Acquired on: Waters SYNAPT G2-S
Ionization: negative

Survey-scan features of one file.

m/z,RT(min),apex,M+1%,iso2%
423.002,2.20,1.6e2,-,-
378.012,2.20,1.5e2,-,-
145.875,2.25,2.6e2,-,-
133.997,2.25,2.2e2,-,-
1031.187,2.25,2.1e2,-,-
792.194,2.25,1.5e2,-,-
383.175,2.25,1.2e2,-,-
614.163,2.25,1.1e2,-,-
806.109,2.30,2.7e2,-,-
369.160,2.30,2.5e2,-,-
171.038,2.30,2.3e2,-,-
473.129,2.30,2.3e2,-,-
144.996,2.30,1.8e2,-,-
235.837,2.30,1.5e2,-,-
527.114,2.30,1.5e2,-,-
215.047,2.30,1.4e2,-,-
295.066,2.30,1.4e2,-,-
206.965,2.30,1.2e2,-,-
254.968,2.35,2.8e2,-,-
310.060,2.35,2.1e2,-,-
192.977,2.35,2.0e2,-,-
738.204,2.35,1.4e2,-,-
612.165,2.35,1.2e2,-,-
449.125,2.35,1.2e2,-,-
173.016,2.40,2.8e2,-,-
199.939,2.40,2.2e2,-,-
274.986,2.40,1.9e2,-,-
369.034,2.40,1.7e2,-,-
572.133,2.40,1.4e2,-,-
967.296,2.48,3.1e2,-,-
612.086,2.48,2.7e2,-,-
724.232,2.48,2.6e2,-,-
336.106,2.48,1.6e2,-,-
238.978,2.48,1.4e2,-,-
252.986,2.48,1.4e2,-,-
237.983,2.48,1.3e2,-,-
343.080,2.53,2.0e2,-,-
301.052,2.53,1.9e2,-,-
323.003,2.53,1.8e2,-,-
238.975,2.53,1.8e2,-,-
742.217,2.53,1.7e2,-,-
157.872,2.53,1.7e2,-,-
130.942,2.53,1.3e2,-,-
128.880,2.58,2.4e2,-,-
180.947,2.58,1.9e2,-,-
337.042,2.58,1.9e2,-,-
171.001,2.58,1.9e2,-,-
554.053,2.58,1.7e2,-,-
196.909,2.58,1.7e2,-,-
118.921,2.58,1.5e2,-,-
469.108,2.58,1.4e2,-,-
114.945,2.63,2.3e2,-,-
287.113,2.63,2.2e2,-,-
209.962,2.63,2.1e2,-,-
129.926,2.63,1.9e2,-,-
160.952,2.63,1.9e2,-,-
299.036,2.63,1.6e2,-,-
387.141,2.63,1.6e2,-,-
201.074,2.63,1.3e2,-,-
249.713,2.68,3.2e2,-,-
1031.191,2.68,2.6e2,64,-
431.028,2.68,2.2e2,-,-
489.119,2.68,1.8e2,-,-
409.035,2.68,1.6e2,-,-
349.111,2.68,1.6e2,-,-
1065.249,2.73,2.0e2,-,-
219.020,2.73,1.6e2,-,-
397.007,2.73,1.5e2,-,-
252.980,2.73,1.4e2,-,-
384.015,2.79,5.0e2,-,-
281.071,2.79,2.8e2,-,-
344.005,2.79,2.7e2,-,-
441.029,2.79,2.7e2,-,-
659.152,2.79,2.6e2,-,-
497.146,2.79,2.5e2,-,-
287.079,2.79,2.4e2,-,-
377.018,2.79,2.4e2,-,-
312.985,2.79,2.3e2,-,-
365.098,2.79,2.3e2,-,-
354.016,2.79,2.2e2,-,-
269.074,2.79,2.1e2,-,-
281.036,2.79,2.1e2,-,-
243.106,2.79,2.1e2,-,-
383.003,2.79,2.1e2,-,-
283.047,2.79,2.0e2,-,-
167.967,2.79,2.0e2,-,-
373.990,2.79,2.0e2,-,-
437.033,2.79,1.8e2,-,-
172.965,2.79,1.7e2,-,-
327.135,2.79,1.7e2,-,-
817.209,2.79,1.5e2,-,-
279.019,2.79,1.4e2,-,-
262.976,2.79,1.4e2,-,-
208.969,2.79,1.2e2,-,-
176.894,2.84,2.4e2,-,-
669.205,2.84,2.2e2,-,-
411.192,2.84,1.7e2,-,-
123.993,2.84,1.5e2,-,-
102.918,2.84,1.4e2,-,-
386.967,2.89,2.7e2,-,-
287.042,2.89,2.3e2,-,-
199.903,2.89,1.4e2,-,-
240.956,2.97,2.7e2,-,-
424.016,2.97,2.2e2,-,-
256.946,2.97,2.2e2,-,-
454.971,2.97,1.4e2,-,-
805.117,3.02,3.4e2,-,-
237.982,3.02,2.0e2,-,-
489.094,3.02,1.9e2,-,-
173.053,3.02,1.8e2,-,-
510.119,3.02,1.7e2,-,-
520.189,3.02,1.2e2,-,-
180.941,3.07,2.9e2,-,-
304.798,3.07,2.6e2,-,-
310.031,3.07,2.5e2,-,-
337.038,3.07,1.6e2,-,-
280.998,3.07,1.6e2,-,-
194.955,3.07,1.3e2,-,-
962.292,3.12,3.3e2,-,-
251.001,3.12,2.4e2,-,-
178.910,3.12,2.1e2,-,-
451.043,3.12,1.7e2,-,-
295.045,3.12,1.6e2,-,-
153.915,3.17,2.0e2,-,-
150.983,3.22,2.4e2,-,-
942.283,3.22,1.9e2,-,-
239.936,3.22,1.7e2,-,-
349.993,3.22,1.3e2,-,-
223.049,3.27,1.7e2,-,-
415.161,3.27,1.5e2,-,-
255.064,3.32,2.4e2,-,-
229.058,3.32,2.0e2,-,-
225.028,3.32,1.6e2,-,-
791.190,3.37,3.6e2,-,-
967.296,3.37,3.1e2,-,-
241.991,3.37,3.0e2,-,-
443.133,3.37,2.3e2,-,-
378.014,3.37,1.9e2,-,-
130.943,3.37,1.9e2,-,-
290.032,3.37,1.8e2,-,-
305.963,3.37,1.7e2,-,-
185.012,3.37,1.6e2,-,-
368.097,3.37,1.4e2,-,-
327.003,3.45,2.6e2,-,-
612.081,3.45,2.5e2,-,-
323.040,3.45,2.4e2,-,-
257.115,3.45,1.8e2,-,-
113.883,3.45,1.7e2,-,-
469.107,3.45,1.6e2,-,-
136.932,3.45,1.5e2,-,-
410.007,3.50,2.4e2,-,-
641.185,3.50,2.3e2,-,-
379.072,3.50,2.1e2,-,-
299.074,3.50,2.1e2,-,-
473.133,3.50,2.0e2,-,-
267.096,3.50,1.8e2,-,-
301.052,3.50,1.7e2,-,-
265.010,3.50,1.7e2,-,-
397.007,3.50,1.4e2,-,-
299.035,3.50,1.3e2,-,-
270.106,3.55,2.6e2,-,-
665.809,3.55,2.4e2,-,-
238.977,3.55,2.3e2,-,-
369.035,3.55,2.2e2,-,-
357.024,3.55,2.0e2,-,-
600.156,3.55,1.7e2,-,-
222.980,3.55,1.6e2,-,-
572.129,3.55,1.5e2,-,-
223.900,3.55,1.3e2,-,-
397.182,3.60,3.6e2,-,-
408.037,3.60,2.5e2,-,-
322.092,3.60,2.5e2,-,-
251.036,3.60,2.3e2,-,-
471.155,3.60,2.2e2,-,-
250.051,3.60,2.2e2,-,-
485.096,3.60,2.0e2,-,-
209.005,3.60,1.9e2,-,-
200.886,3.60,1.7e2,-,-
257.078,3.60,1.7e2,-,-
527.108,3.60,1.6e2,-,-
253.085,3.60,1.6e2,-,-
333.081,3.60,1.4e2,-,-
382.034,3.65,3.6e2,-,-
193.974,3.65,3.5e2,-,-
313.055,3.65,3.1e2,-,-
395.098,3.65,3.1e2,-,-
152.920,3.65,2.6e2,-,-
199.023,3.65,2.5e2,-,-
341.012,3.65,2.2e2,-,-
441.135,3.65,2.0e2,-,-
381.230,3.65,2.0e2,-,-
296.908,3.65,1.8e2,-,-
316.829,3.65,1.8e2,-,-
227.081,3.65,1.8e2,-,-
160.832,3.65,1.7e2,-,-
354.070,3.65,1.6e2,-,-
351.013,3.65,1.6e2,-,-
267.132,3.65,1.6e2,-,-
290.969,3.65,1.3e2,-,-
286.960,3.70,3.4e2,-,-
337.056,3.70,3.3e2,-,-
655.195,3.70,2.2e2,-,-
285.136,3.70,1.9e2,-,-
338.080,3.70,1.6e2,-,-
278.035,3.70,1.6e2,-,-
92.999,3.70,1.5e2,-,-
393.082,3.70,1.5e2,-,-
516.138,3.75,2.6e2,-,-
353.029,3.75,2.4e2,-,-
178.971,3.75,2.4e2,-,-
411.087,3.75,2.2e2,-,-
164.959,3.75,2.2e2,-,-
252.986,3.75,2.1e2,-,-
269.038,3.75,2.0e2,-,-
237.021,3.75,2.0e2,-,-
197.080,3.75,1.9e2,-,-
363.084,3.80,3.1e2,-,-
449.122,3.80,2.5e2,-,-
571.133,3.80,2.5e2,-,-
425.097,3.80,2.5e2,-,-
683.165,3.80,2.4e2,-,-
250.923,3.80,2.4e2,-,-
349.109,3.80,2.3e2,-,-
114.945,3.80,2.0e2,-,-
398.081,3.80,2.0e2,-,-
377.017,3.80,2.0e2,-,-
569.089,3.80,1.9e2,-,-
309.090,3.80,1.9e2,-,-
413.076,3.80,1.7e2,-,-
381.051,3.85,5.4e2,-,-
412.037,3.85,5.4e2,40,-
949.313,3.85,5.3e2,-,-
468.042,3.85,4.5e2,-,-
505.165,3.85,4.1e2,-,-
613.163,3.85,3.7e2,-,-
294.839,3.85,3.6e2,-,-
365.062,3.85,3.5e2,-,-
382.106,3.85,3.4e2,-,-
616.121,3.85,3.3e2,53,-
669.206,3.85,3.3e2,-,-
492.176,3.85,3.2e2,-,-
313.084,3.85,3.0e2,-,-
599.153,3.85,2.9e2,-,-
460.984,3.85,2.8e2,-,-
544.108,3.85,2.6e2,-,-
805.321,3.85,2.5e2,-,-
394.026,3.85,2.5e2,-,-
341.141,3.85,2.5e2,-,-
478.150,3.85,2.5e2,-,-
281.034,3.85,2.4e2,-,-
379.039,3.85,2.4e2,-,-
493.181,3.85,2.3e2,-,-
497.147,3.85,2.2e2,-,-
336.102,3.85,2.2e2,-,-
295.075,3.85,2.1e2,-,-
220.063,3.85,2.1e2,-,-
327.094,3.85,2.1e2,-,-
222.943,3.85,2.0e2,-,-
520.183,3.85,2.0e2,-,-
422.998,3.85,2.0e2,-,-
413.066,3.85,2.0e2,-,-
506.149,3.85,2.0e2,-,-
493.168,3.85,2.0e2,-,-
248.939,3.85,1.9e2,-,-
355.116,3.85,1.8e2,-,-
180.985,3.85,1.8e2,-,-
339.126,3.85,1.8e2,-,-
251.071,3.85,1.8e2,-,-
193.027,3.85,1.8e2,-,-
241.016,3.85,1.8e2,-,-
355.152,3.85,1.7e2,-,-
709.292,3.85,1.4e2,-,-
397.219,3.85,1.3e2,-,-
1064.250,3.93,5.4e2,-,-
966.300,3.93,4.5e2,-,-
485.165,3.93,3.2e2,-,-
249.022,3.93,3.0e2,-,-
473.125,3.93,2.8e2,-,-
1031.188,3.93,2.5e2,-,-
287.114,3.93,2.5e2,-,-
585.144,3.93,2.3e2,-,-
208.909,3.93,2.0e2,-,-
308.035,3.93,1.9e2,-,-
660.152,3.93,1.8e2,-,-
230.011,3.98,3.6e2,-,-
492.170,3.98,3.2e2,-,-
569.120,3.98,2.3e2,-,-
133.997,3.98,2.1e2,-,-
382.996,3.98,1.6e2,-,-
397.183,4.03,3.4e2,-,-
492.159,4.03,2.7e2,-,-
627.176,4.03,2.0e2,-,-
178.934,4.03,1.8e2,-,-
731.166,4.03,1.7e2,-,-
244.992,4.03,1.7e2,-,-
223.014,4.03,1.7e2,-,-
411.193,4.08,2.9e2,-,-
263.032,4.08,2.5e2,-,-
186.044,4.08,2.4e2,-,-
626.308,4.08,1.9e2,-,-
561.277,4.08,1.6e2,-,-
151.978,4.13,2.3e2,-,-
239.003,4.13,2.3e2,-,-
236.989,4.13,2.3e2,-,-
341.014,4.13,2.1e2,-,-
229.866,4.13,1.9e2,-,-
697.225,4.13,1.8e2,-,-
441.132,4.13,1.7e2,-,-
295.045,4.13,1.7e2,-,-
293.101,4.13,1.6e2,-,-
160.832,4.13,1.6e2,-,-
381.048,4.18,3.8e2,-,-
282.146,4.18,3.4e2,-,-
371.103,4.18,3.3e2,-,-
258.938,4.18,3.1e2,-,-
1065.251,4.18,2.6e2,-,-
441.034,4.18,2.5e2,-,-
193.015,4.18,2.4e2,-,-
312.987,4.18,2.0e2,-,-
229.057,4.18,1.8e2,-,-
253.014,4.18,1.8e2,-,-
349.995,4.18,1.6e2,-,-
269.147,4.18,1.6e2,-,-
519.175,4.23,3.5e2,-,-
767.197,4.23,2.5e2,-,-
353.007,4.23,2.5e2,-,-
167.044,4.23,2.1e2,-,-
395.168,4.23,2.1e2,-,-
611.335,4.23,2.0e2,-,-
601.299,4.23,2.0e2,-,-
342.069,4.23,1.8e2,-,-
348.822,4.28,2.8e2,-,-
499.176,4.28,2.4e2,-,-
260.940,4.28,2.2e2,-,-
742.216,4.28,1.6e2,-,-
382.034,4.33,3.6e2,-,-
382.039,4.33,3.3e2,-,-
310.032,4.33,2.7e2,-,-
379.074,4.33,2.2e2,-,-
277.077,4.33,2.0e2,-,-
248.939,4.33,1.9e2,-,-
180.942,4.33,1.7e2,-,-
217.028,4.33,1.5e2,-,-
344.005,4.41,3.0e2,-,-
225.065,4.41,2.7e2,-,-
327.133,4.41,2.4e2,-,-
113.883,4.41,2.3e2,-,-
287.077,4.41,2.2e2,-,-
323.047,4.41,2.1e2,-,-
367.075,4.41,2.0e2,-,-
290.973,4.41,1.7e2,-,-
514.128,4.41,1.7e2,-,-
383.172,4.46,2.3e2,-,-
626.896,4.46,2.2e2,-,-
353.031,4.46,2.2e2,-,-
293.030,4.46,2.1e2,-,-
310.812,4.46,2.0e2,-,-
223.972,4.46,1.9e2,-,-
281.032,4.46,1.9e2,-,-
178.969,4.46,1.6e2,-,-
599.282,4.46,1.4e2,-,-
743.207,4.51,3.6e2,-,-
668.265,4.51,3.2e2,-,-
369.160,4.51,3.0e2,-,-
323.030,4.51,2.4e2,-,-
582.306,4.51,2.3e2,-,-
299.037,4.51,2.2e2,-,-
237.021,4.51,1.9e2,-,-
209.017,4.51,1.8e2,-,-
449.141,4.51,1.6e2,-,-
654.257,4.56,2.4e2,-,-
600.301,4.56,2.3e2,-,-
257.078,4.56,2.0e2,-,-
378.774,4.56,2.0e2,-,-
253.947,4.56,1.6e2,-,-
161.959,4.56,1.2e2,-,-
283.048,4.61,2.6e2,-,-
641.386,4.61,2.4e2,-,-
495.256,4.61,2.3e2,-,-
640.208,4.61,2.2e2,-,-
377.135,4.61,2.2e2,-,-
196.947,4.61,2.1e2,-,-
93.000,4.61,2.1e2,-,-
296.908,4.61,2.0e2,-,-
686.171,4.61,1.9e2,-,-
614.167,4.61,1.8e2,-,-
227.080,4.61,1.7e2,-,-
209.005,4.61,1.5e2,-,-
951.318,4.61,1.3e2,-,-
159.834,4.66,2.2e2,-,-
337.110,4.66,2.2e2,-,-
527.198,4.66,2.1e2,-,-
100.887,4.66,1.9e2,-,-
173.053,4.66,1.7e2,-,-
380.018,4.66,1.6e2,-,-
209.962,4.66,1.6e2,-,-
346.989,4.66,1.6e2,-,-
382.106,4.66,1.5e2,-,-
659.153,4.72,3.0e2,-,-
201.954,4.72,2.8e2,-,-
